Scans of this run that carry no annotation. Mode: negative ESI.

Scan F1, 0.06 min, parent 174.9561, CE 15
> 50 %: 50.0281,139.8270,147.1931. 20–50 %: 78.9592,86.9759,130.0032,130.9683,158.9194.

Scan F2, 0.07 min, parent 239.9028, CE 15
> 50 %: 130.9648,148.8999,149.9083,150.9139,220.8638. 20–50 %: 131.9492,132.8969,168.0451,222.8599,225.8662.

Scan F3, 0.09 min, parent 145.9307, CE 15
> 50 %: 74.8295.

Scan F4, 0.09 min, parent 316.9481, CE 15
> 50 %: 112.9854,136.9235,227.8781,227.8843,228.8926. 20–50 %: 112.9459,184.0089,207.8603,226.8808,284.8158.

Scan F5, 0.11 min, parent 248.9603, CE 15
> 50 %: 193.9289. 20–50 %: 81.0723,116.9260,127.1389,150.8248.

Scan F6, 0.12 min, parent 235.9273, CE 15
> 50 %: 216.8605. 20–50 %: 102.9432,146.9402,149.9093,149.9173,160.8889,218.8604.

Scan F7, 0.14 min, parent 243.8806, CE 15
> 50 %: 115.0044,116.9278,172.8853,207.8603,209.8745,224.8624. 20–50 %: 130.9672,185.8789,226.8680.

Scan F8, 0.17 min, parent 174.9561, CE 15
> 50 %: 86.9760,123.8775. 20–50 %: 86.9786,128.9524.

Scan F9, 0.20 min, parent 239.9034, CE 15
> 50 %: 149.9092,150.9147,162.8932,203.1239,220.8571,221.8632,223.8564. 20–50 %: 86.9771,102.9693,174.9563.

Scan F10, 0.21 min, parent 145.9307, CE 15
> 50 %: 145.8893.

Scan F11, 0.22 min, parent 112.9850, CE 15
> 50 %: 99.9238.

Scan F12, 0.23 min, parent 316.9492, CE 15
> 50 %: 226.8795. 20–50 %: 112.9860,135.0546,207.8864,210.8803,227.8836,228.8964,229.8921,271.8759,272.8845.

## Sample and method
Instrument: Waters SYNAPT G2-S
